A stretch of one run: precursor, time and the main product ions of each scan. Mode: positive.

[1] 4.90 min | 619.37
* 84.17  25
* 100.12  11
* 102.17  21
* 165.16  10
* 184.14  9
* 201.17  100
* 219.17  10
* 239.10  6
* 283.15  20
* 301.16  26
* 319.25  7
* 323.23  7
* 423.23  7
* 619.36  89

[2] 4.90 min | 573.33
* 70.17  7
* 84.17  18
* 102.17  13
* 129.17  5
* 140.13  15
* 156.12  8
* 173.14  60
* 183.16  11
* 201.17  40
* 283.15  6
* 571.34  15
* 573.33  100

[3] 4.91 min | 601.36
* 84.17  28
* 100.12  11
* 102.17  29
* 112.11  4
* 138.15  6
* 154.14  10
* 165.16  12
* 168.15  5
* 183.16  18
* 201.17  81
* 202.17  8
* 283.15  12
* 401.25  11
* 601.36  100

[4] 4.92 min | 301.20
* 84.17  38
* 100.12  20
* 102.17  67
* 112.11  6
* 138.15  6
* 154.14  6
* 165.15  6
* 168.15  4
* 201.17  100
* 202.17  9
* 283.15  5

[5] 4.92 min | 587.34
* 84.17  24
* 88.16  12
* 100.12  14
* 102.17  22
* 154.14  13
* 165.15  10
* 168.15  16
* 183.16  11
* 185.18  10
* 187.15  38
* 201.17  57
* 283.16  7
* 585.36  25
* 587.34  100

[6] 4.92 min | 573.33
* 70.17  6
* 84.17  18
* 88.16  9
* 102.17  16
* 140.13  10
* 154.14  10
* 169.15  5
* 173.14  65
* 183.16  8
* 187.15  32
* 283.15  5
* 573.33  100

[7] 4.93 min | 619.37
* 84.17  34
* 102.17  24
* 129.17  4
* 165.16  13
* 183.16  13
* 201.17  100
* 219.17  14
* 301.16  23
* 320.17  19
* 323.23  16
* 423.23  11
* 619.36  91

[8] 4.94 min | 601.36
* 84.17  30
* 100.12  12
* 102.17  29
* 112.11  5
* 138.15  6
* 154.14  10
* 165.16  14
* 168.15  6
* 183.16  19
* 201.17  83
* 202.17  8
* 283.16  12
* 401.25  11
* 601.36  100

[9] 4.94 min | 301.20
* 84.17  47
* 100.12  23
* 102.17  70
* 112.11  6
* 138.15  6
* 154.14  7
* 165.16  9
* 168.15  4
* 184.14  8
* 201.17  100
* 202.17  10
* 283.15  6

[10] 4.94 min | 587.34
* 84.17  26
* 100.12  18
* 102.17  25
* 154.14  14
* 165.16  10
* 168.15  21
* 183.16  13
* 185.18  11
* 187.15  44
* 201.17  63
* 267.16  7
* 283.16  11
* 585.36  36
* 587.34  100

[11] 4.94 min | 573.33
* 70.17  7
* 84.17  14
* 88.16  17
* 102.17  13
* 140.13  9
* 154.14  11
* 165.15  5
* 169.15  9
* 173.14  41
* 183.16  6
* 187.15  50
* 201.17  33
* 571.34  4
* 573.33  100

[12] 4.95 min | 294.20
* 70.17  5
* 84.17  34
* 86.19  32
* 102.17  52
* 112.11  11
* 154.14  10
* 168.15  21
* 193.17  53
* 201.17  100

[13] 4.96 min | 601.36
* 84.17  31
* 100.12  12
* 102.17  31
* 112.11  4
* 138.15  6
* 154.14  10
* 165.16  14
* 168.15  6
* 183.16  18
* 201.17  83
* 202.17  8
* 283.15  12
* 401.25  12
* 601.36  100

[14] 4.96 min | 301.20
* 84.17  45
* 100.12  20
* 102.17  64
* 112.11  7
* 138.15  5
* 143.18  4
* 154.14  6
* 165.16  9
* 168.15  4
* 184.14  6
* 201.17  100
* 202.17  9
* 283.15  6

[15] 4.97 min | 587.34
* 84.17  30
* 86.19  31
* 100.12  30
* 102.17  29
* 154.14  15
* 165.16  16
* 168.15  48
* 183.16  19
* 185.18  35
* 187.15  37
* 201.17  85
* 283.15  15
* 585.36  93
* 587.34  100

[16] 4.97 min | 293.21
* 84.17  30
* 86.19  50
* 93.15  10
* 100.12  51
* 102.17  44
* 112.11  11
* 138.15  6
* 165.15  10
* 168.15  21
* 185.18  23
* 193.17  79
* 201.17  100
* 267.16  7
* 283.15  12

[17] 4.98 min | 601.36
* 84.17  29
* 100.12  11
* 102.17  29
* 112.11  4
* 138.15  5
* 154.14  10
* 165.16  13
* 168.15  5
* 183.16  17
* 201.17  78
* 202.17  8
* 283.15  11
* 401.25  11
* 601.36  100

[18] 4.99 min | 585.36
* 84.17  21
* 86.19  27
* 100.12  22
* 102.17  19
* 154.14  11
* 165.16  11
* 168.15  40
* 183.16  14
* 185.17  33
* 187.15  19
* 201.17  62
* 267.16  12
* 283.15  14
* 585.36  100

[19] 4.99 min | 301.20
* 84.17  41
* 100.12  22
* 102.17  65
* 112.11  5
* 138.15  5
* 143.18  7
* 154.14  6
* 165.16  8
* 184.14  6
* 201.17  100
* 202.17  10
* 283.15  5

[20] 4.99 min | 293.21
* 70.17  7
* 84.17  39
* 86.19  42
* 88.16  19
* 100.12  49
* 102.17  59
* 112.11  11
* 138.15  6
* 154.14  9
* 168.15  18
* 183.16  7
* 193.17  68
* 201.17  100
* 283.15  11

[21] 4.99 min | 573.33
* 84.17  18
* 102.17  20
* 112.11  4
* 140.13  12
* 156.12  11
* 168.15  10
* 173.14  79
* 201.17  38
* 283.15  6
* 571.35  20
* 573.33  100

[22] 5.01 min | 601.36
* 84.17  29
* 100.12  12
* 102.17  29
* 112.11  4
* 138.15  5
* 154.14  10
* 165.15  13
* 168.15  5
* 183.16  18
* 201.17  78
* 202.17  8
* 283.15  11
* 401.25  11
* 601.36  100

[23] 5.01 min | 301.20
* 84.17  40
* 100.12  19
* 102.17  60
* 112.11  6
* 138.15  6
* 154.14  7
* 165.15  8
* 168.15  4
* 183.16  7
* 201.17  100
* 202.17  10
* 283.15  5

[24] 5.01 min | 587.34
* 84.17  21
* 100.12  12
* 102.17  20
* 140.13  5
* 154.14  11
* 165.16  10
* 168.15  13
* 183.16  13
* 187.15  42
* 201.17  54
* 283.15  9
* 387.24  5
* 585.36  17
* 587.34  100

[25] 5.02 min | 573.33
* 84.17  19
* 102.17  23
* 140.13  13
* 155.14  13
* 168.15  6
* 173.14  89
* 183.16  10
* 201.17  39
* 253.15  3
* 283.15  6
* 373.22  4
* 571.35  17
* 573.33  100

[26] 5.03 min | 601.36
* 84.17  28
* 100.12  12
* 102.17  29
* 112.11  4
* 138.15  6
* 154.14  10
* 165.16  13
* 168.15  5
* 183.16  17
* 201.17  77
* 202.17  8
* 283.15  12
* 401.25  11
* 601.36  100

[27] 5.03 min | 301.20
* 84.17  35
* 100.12  19
* 102.17  57
* 112.11  6
* 138.15  5
* 154.14  6
* 165.16  7
* 168.15  3
* 184.14  6
* 201.17  100
* 202.17  10
* 283.15  5

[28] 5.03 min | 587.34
* 84.17  18
* 88.16  12
* 100.12  10
* 102.17  21
* 140.13  6
* 154.14  11
* 165.16  9
* 168.15  10
* 183.16  11
* 187.15  38
* 201.17  48
* 283.15  7
* 585.36  12
* 587.34  100

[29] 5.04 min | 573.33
* 84.17  14
* 102.17  17
* 112.11  3
* 138.15  3
* 140.13  11
* 155.14  11
* 165.15  6
* 168.15  3
* 173.14  82
* 183.16  7
* 201.17  36
* 283.15  5
* 373.22  4
* 573.33  100

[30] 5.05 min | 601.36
* 84.17  28
* 100.12  13
* 102.17  30
* 112.11  4
* 138.15  5
* 154.14  10
* 165.16  14
* 168.15  5
* 183.16  17
* 201.17  77
* 202.17  8
* 283.15  12
* 401.25  12
* 601.36  100

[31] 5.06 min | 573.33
* 84.17  16
* 100.12  8
* 102.17  18
* 138.15  3
* 140.13  11
* 155.14  11
* 165.16  7
* 168.15  3
* 173.14  89
* 183.16  8
* 201.17  40
* 283.15  5
* 373.22  4
* 573.33  100

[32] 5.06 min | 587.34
* 84.17  18
* 88.16  11
* 100.12  10
* 102.17  19
* 154.14  11
* 165.16  8
* 168.15  9
* 183.16  10
* 187.15  37
* 201.17  45
* 283.15  7
* 387.24  5
* 585.36  10
* 587.34  100

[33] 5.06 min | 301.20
* 84.17  40
* 100.12  19
* 102.17  61
* 112.11  7
* 138.15  5
* 154.14  6
* 165.16  8
* 184.14  6
* 201.17  100
* 202.17  10
* 283.15  6

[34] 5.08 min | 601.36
* 84.17  25
* 100.12  11
* 102.17  26
* 112.11  4
* 138.15  5
* 154.14  9
* 165.16  12
* 168.15  5
* 183.16  16
* 201.17  70
* 202.17  7
* 283.15  11
* 401.25  11
* 601.36  100

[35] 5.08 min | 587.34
* 84.17  19
* 88.16  11
* 100.12  9
* 102.17  18
* 154.14  10
* 165.15  7
* 168.15  8
* 183.16  10
* 187.15  38
* 201.17  48
* 283.15  7
* 387.24  5
* 585.36  8
* 587.34  100

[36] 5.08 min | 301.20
* 84.17  41
* 100.12  19
* 102.17  62
* 112.11  6
* 138.15  5
* 154.14  6
* 165.15  9
* 168.15  3
* 183.16  6
* 201.17  100
* 202.17  9
* 283.15  5

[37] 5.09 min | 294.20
* 70.17  13
* 84.17  49
* 88.16  40
* 102.17  77
* 112.11  10
* 140.13  6
* 154.14  12
* 168.15  13
* 170.13  7
* 184.14  8
* 187.15  45
* 194.16  11
* 201.17  100
* 283.15  6

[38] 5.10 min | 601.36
* 84.17  25
* 100.12  11
* 102.17  25
* 112.11  4
* 138.15  5
* 154.14  9
* 165.16  12
* 168.15  5
* 183.16  16
* 201.17  70
* 202.17  8
* 283.15  11
* 401.25  11
* 601.36  100

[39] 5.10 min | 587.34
* 84.17  18
* 88.16  10
* 100.12  8
* 102.17  17
* 154.14  11
* 165.16  8
* 168.15  7
* 183.16  10
* 187.15  39
* 201.17  45
* 283.15  7
* 387.24  5
* 585.36  8
* 587.34  100

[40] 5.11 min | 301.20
* 84.17  38
* 100.12  20
* 102.17  60
* 112.11  6
* 138.15  5
* 154.14  6
* 165.16  8
* 184.14  7
* 201.17  100
* 202.17  9
* 283.15  6

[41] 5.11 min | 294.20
* 70.17  12
* 84.17  50
* 88.16  42
* 102.17  78
* 112.11  9
* 138.15  6
* 154.14  11
* 168.15  11
* 170.13  9
* 187.15  46
* 194.16  12
* 201.17  100
* 202.17  11
* 283.15  7

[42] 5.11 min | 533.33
* 84.17  14
* 100.12  31
* 127.10  9
* 154.14  5
* 184.14  6
* 201.17  28
* 215.14  96
* 533.33  100

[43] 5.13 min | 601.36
* 84.17  23
* 100.12  10
* 102.17  25
* 112.11  4
* 138.15  5
* 154.14  9
* 165.16  11
* 168.15  4
* 183.16  15
* 201.17  67
* 202.17  7
* 283.16  10
* 401.25  10
* 601.36  100

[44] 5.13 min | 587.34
* 84.17  15
* 88.16  10
* 100.12  8
* 102.17  15
* 154.14  9
* 165.16  7
* 169.15  6
* 183.16  9
* 187.15  34
* 201.17  41
* 283.15  6
* 387.24  5
* 585.36  5
* 587.34  100

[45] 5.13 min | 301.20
* 84.17  35
* 100.12  18
* 102.17  56
* 112.11  5
* 138.15  5
* 154.14  6
* 165.16  7
* 184.14  7
* 201.17  100
* 202.17  10
* 283.15  6

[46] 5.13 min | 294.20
* 70.17  14
* 84.17  55
* 88.16  47
* 100.12  33
* 102.17  81
* 112.11  10
* 154.14  14
* 165.16  9
* 168.15  8
* 170.13  9
* 187.15  51
* 194.16  13
* 201.17  100
* 202.17  9

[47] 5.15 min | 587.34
* 84.17  15
* 88.16  10
* 100.12  7
* 102.17  15
* 140.13  4
* 154.14  10
* 165.16  7
* 169.15  6
* 183.16  9
* 187.15  34
* 201.17  40
* 283.15  6
* 387.24  6
* 587.34  100

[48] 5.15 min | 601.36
* 84.17  21
* 100.12  9
* 102.17  21
* 112.11  3
* 138.15  4
* 154.14  7
* 165.15  10
* 168.15  4
* 183.16  13
* 201.17  61
* 202.17  6
* 283.15  9
* 401.25  9
* 601.36  100

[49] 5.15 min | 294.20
* 70.17  13
* 84.17  44
* 88.16  40
* 100.12  26
* 102.17  68
* 112.11  9
* 140.13  6
* 154.14  14
* 165.16  9
* 170.13  8
* 187.15  48
* 194.16  13
* 201.17  100
* 202.17  10

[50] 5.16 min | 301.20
* 84.17  41
* 85.18  19
* 100.12  20
* 102.17  60
* 112.11  6
* 138.15  6
* 154.14  7
* 165.15  8
* 184.14  8
* 201.17  100
* 202.17  9
* 283.15  4

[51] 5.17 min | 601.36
* 84.17  23
* 100.12  10
* 102.17  23
* 112.11  4
* 138.15  5
* 154.14  8
* 165.16  11
* 168.15  4
* 183.16  15
* 201.17  63
* 202.17  7
* 283.15  11
* 401.25  10
* 601.36  100

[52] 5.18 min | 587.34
* 84.17  19
* 88.16  10
* 100.12  9
* 102.17  18
* 154.14  10
* 165.16  8
* 168.15  11
* 183.16  11
* 187.15  37
* 201.17  46
* 283.15  7
* 387.24  5
* 585.36  17
* 587.34  100

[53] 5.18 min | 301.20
* 84.17  34
* 85.18  15
* 100.12  17
* 102.17  52
* 112.11  5
* 138.15  5
* 154.14  6
* 165.15  8
* 184.14  8
* 201.17  100
* 202.17  9
* 283.15  5

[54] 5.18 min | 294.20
* 70.17  12
* 84.17  52
* 88.16  30
* 100.12  45
* 102.17  88
* 112.11  12
* 154.14  15
* 168.15  23
* 184.14  9
* 187.15  33
* 193.17  15
* 194.16  10
* 201.17  100
* 267.16  8

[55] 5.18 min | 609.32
* 307.23  12
* 407.24  4
* 507.33  7
* 607.34  100
* 609.32  88

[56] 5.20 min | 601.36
* 84.17  22
* 100.12  10
* 102.17  23
* 138.15  4
* 154.14  8
* 165.16  11
* 168.15  4
* 183.16  15
* 184.14  8
* 201.17  60
* 202.17  6
* 283.15  10
* 401.25  10
* 601.36  100

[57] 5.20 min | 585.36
* 84.17  19
* 86.19  6
* 100.12  13
* 102.17  15
* 154.14  5
* 165.16  7
* 168.15  42
* 183.16  13
* 185.18  13
* 187.15  7
* 201.17  32
* 267.16  23
* 385.26  14
* 585.36  100

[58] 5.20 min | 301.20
* 84.17  39
* 85.18  17
* 100.12  19
* 102.17  62
* 112.11  6
* 138.15  5
* 154.14  6
* 165.16  8
* 168.15  3
* 184.14  9
* 201.17  100
* 202.17  9
* 283.15  5

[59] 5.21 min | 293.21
* 84.17  65
* 88.16  13
* 100.12  62
* 102.17  100
* 112.11  13
* 138.15  7
* 154.14  10
* 168.15  49
* 183.16  8
* 185.18  13
* 193.17  31
* 201.17  92
* 267.16  16
* 293.21  8

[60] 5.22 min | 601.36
* 84.17  22
* 100.12  10
* 102.17  22
* 138.15  5
* 154.14  8
* 165.16  11
* 168.15  4
* 183.16  15
* 184.14  8
* 201.17  58
* 202.17  7
* 283.15  10
* 401.25  10
* 601.36  100

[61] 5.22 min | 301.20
* 84.17  39
* 85.18  18
* 100.12  20
* 102.17  64
* 112.11  6
* 138.15  6
* 154.14  6
* 165.16  7
* 168.15  3
* 184.14  8
* 201.17  100
* 202.17  9
* 283.15  5

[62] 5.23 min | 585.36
* 84.17  34
* 86.19  9
* 102.17  31
* 112.11  5
* 166.14  14
* 168.15  51
* 183.16  22
* 185.18  14
* 201.17  71
* 267.16  29
* 283.16  14
* 385.26  14
* 401.25  5
* 585.36  100

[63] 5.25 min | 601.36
* 84.17  21
* 100.12  10
* 102.17  23
* 138.15  4
* 154.14  8
* 165.16  11
* 166.14  5
* 183.16  15
* 184.14  8
* 201.17  57
* 202.17  7
* 283.15  10
* 401.25  11
* 601.36  100

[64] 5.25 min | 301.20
* 84.17  36
* 85.18  18
* 100.12  18
* 102.17  57
* 112.11  6
* 138.15  5
* 154.14  6
* 165.16  8
* 168.15  3
* 184.14  7
* 201.17  100
* 202.17  9
* 283.15  5

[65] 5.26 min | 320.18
* 84.17  36
* 159.15  7
* 211.11  5
* 239.10  15
* 320.18  100

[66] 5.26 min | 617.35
* 84.17  25
* 100.16  65
* 102.17  26
* 153.16  18
* 181.15  54
* 199.15  38
* 201.17  100
* 219.17  42
* 283.15  18
* 301.16  15
* 399.24  57
* 419.26  66
* 501.26  18
* 617.35  79

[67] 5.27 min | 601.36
* 84.17  23
* 100.12  10
* 102.17  24
* 138.15  5
* 154.14  9
* 165.16  11
* 166.14  5
* 183.16  15
* 184.14  7
* 201.17  57
* 202.17  7
* 283.15  11
* 401.25  11
* 601.36  100

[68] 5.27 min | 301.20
* 84.17  35
* 100.12  17
* 102.17  55
* 103.17  4
* 112.11  5
* 138.15  5
* 154.14  6
* 165.16  8
* 184.14  6
* 201.17  100
* 202.17  9
* 283.15  5

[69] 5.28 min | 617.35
* 84.17  25
* 100.16  62
* 102.17  29
* 153.16  25
* 181.15  65
* 199.15  36
* 201.17  100
* 219.17  53
* 283.15  23
* 301.16  17
* 399.24  58
* 419.26  61
* 501.26  20
* 617.35  86

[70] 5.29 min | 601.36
* 84.17  24
* 100.12  11
* 102.17  26
* 138.15  5
* 154.14  10
* 165.16  13
* 166.14  6
* 183.16  17
* 184.14  7
* 201.17  60
* 202.17  8
* 283.15  12
* 401.25  13
* 601.36  100

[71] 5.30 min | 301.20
* 84.17  35
* 100.12  18
* 102.17  58
* 103.17  3
* 112.11  6
* 138.15  5
* 154.14  6
* 165.16  8
* 168.15  3
* 183.16  6
* 201.17  100
* 202.17  10
* 283.15  5

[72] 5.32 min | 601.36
* 84.17  26
* 100.12  14
* 102.17  32
* 138.15  7
* 154.14  13
* 165.16  16
* 166.14  7
* 183.16  22
* 184.14  9
* 201.17  68
* 202.17  10
* 283.16  15
* 401.25  17
* 601.36  100

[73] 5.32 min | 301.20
* 84.17  35
* 85.18  18
* 100.12  18
* 102.17  58
* 103.17  3
* 112.11  5
* 138.15  5
* 154.14  6
* 165.16  8
* 168.15  3
* 184.14  6
* 201.17  100
* 202.17  10
* 283.15  5

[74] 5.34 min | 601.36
* 84.17  29
* 100.12  19
* 102.17  38
* 138.15  9
* 154.14  16
* 165.16  21
* 166.14  9
* 183.16  28
* 184.14  12
* 201.17  75
* 202.17  12
* 283.16  20
* 401.25  23
* 601.36  100

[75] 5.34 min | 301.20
* 84.17  39
* 85.18  19
* 100.12  19
* 102.17  62
* 103.17  3
* 112.11  6
* 138.15  5
* 154.14  6
* 165.16  8
* 184.14  6
* 201.17  100
* 202.17  9
* 283.16  5

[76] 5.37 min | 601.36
* 84.17  25
* 100.12  12
* 102.17  27
* 138.15  5
* 154.14  10
* 165.16  13
* 166.14  6
* 183.16  18
* 184.14  7
* 201.17  60
* 202.17  8
* 283.16  13
* 401.25  14
* 601.36  100

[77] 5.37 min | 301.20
* 84.17  39
* 85.18  20
* 100.12  19
* 102.17  64
* 103.17  4
* 112.11  6
* 138.15  5
* 154.14  6
* 165.16  8
* 168.15  3
* 184.14  6
* 201.17  100
* 202.17  10
* 283.15  5

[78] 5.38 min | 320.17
* 84.17  42
* 102.17  3
* 132.15  12
* 144.14  8
* 159.15  27
* 193.11  7
* 211.12  5
* 239.11  15
* 301.18  13
* 320.18  100

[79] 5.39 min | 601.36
* 84.17  23
* 100.12  10
* 102.17  23
* 138.15  4
* 154.14  8
* 165.16  11
* 168.15  4
* 183.16  15
* 184.14  6
* 201.17  59
* 202.17  6
* 283.15  10
* 401.25  10
* 601.36  100

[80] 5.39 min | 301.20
* 84.17  38
* 100.12  20
* 102.17  65
* 112.11  6
* 138.15  5
* 154.14  6
* 165.16  8
* 183.16  6
* 201.17  100
* 202.17  10
* 283.15  5

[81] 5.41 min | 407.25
* 86.19  26
* 100.19  7
* 128.17  90
* 174.16  4
* 245.22  22
* 287.22  100
* 323.22  7
* 407.25  20

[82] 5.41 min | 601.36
* 84.17  28
* 100.12  11
* 102.17  28
* 112.11  4
* 138.15  6
* 154.14  10
* 165.15  13
* 168.15  5
* 183.16  18
* 201.17  76
* 202.17  8
* 283.15  11
* 401.25  10
* 601.36  100

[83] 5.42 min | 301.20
* 84.17  39
* 100.12  18
* 102.17  64
* 112.11  7
* 138.15  5
* 154.14  6
* 165.15  8
* 184.14  6
* 201.17  100
* 202.17  11
* 283.15  4

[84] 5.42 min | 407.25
* 86.19  31
* 100.19  6
* 128.17  100
* 164.16  3
* 230.17  11
* 245.22  19
* 287.22  100
* 407.25  23

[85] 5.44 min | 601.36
* 84.17  33
* 100.12  13
* 102.17  32
* 112.11  5
* 138.15  6
* 154.14  11
* 165.16  15
* 168.15  6
* 183.16  18
* 201.17  88
* 202.17  9
* 283.15  13
* 401.25  11
* 601.36  100

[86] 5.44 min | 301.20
* 84.17  47
* 100.12  23
* 102.17  68
* 112.11  8
* 138.15  6
* 165.15  9
* 184.14  8
* 201.17  100
* 202.17  10
* 283.15  5

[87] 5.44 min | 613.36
* 84.17  4
* 100.12  10
* 102.17  6
* 114.16  39
* 168.15  14
* 185.17  36
* 201.17  22
* 213.16  100
* 283.15  6
* 401.25  30
* 413.25  40
* 613.36  30

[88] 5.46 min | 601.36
* 84.17  37
* 100.12  14
* 102.17  35
* 112.11  5
* 138.15  7
* 154.14  14
* 165.16  18
* 168.15  7
* 183.16  21
* 201.17  96
* 202.17  10
* 283.15  13
* 401.25  14
* 601.36  100

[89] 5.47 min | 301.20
* 84.17  42
* 100.12  22
* 102.17  70
* 112.11  6
* 138.15  6
* 165.16  10
* 183.16  7
* 201.17  100
* 202.17  11
* 283.16  5

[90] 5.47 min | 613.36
* 70.17  4
* 84.17  6
* 100.12  11
* 114.17  36
* 129.17  4
* 168.15  15
* 185.18  36
* 213.16  100
* 401.25  29
* 413.25  32
* 613.36  26

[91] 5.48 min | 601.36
* 84.17  38
* 100.12  15
* 102.17  35
* 112.11  5
* 138.15  7
* 140.13  3
* 154.14  15
* 165.16  17
* 168.15  6
* 183.16  21
* 201.17  100
* 283.15  14
* 401.25  14
* 601.36  95

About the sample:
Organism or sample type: Streptomyces sp.
This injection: method: positive mode LC-MS/MS; material: culture supernatant and cell pellet extract; time: 12 days; strain: SCSIO 001680 (strain 63); medium: R5A
Data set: Streptomyces sp. SCSIO 001680 associated with nudibranch
MassIVE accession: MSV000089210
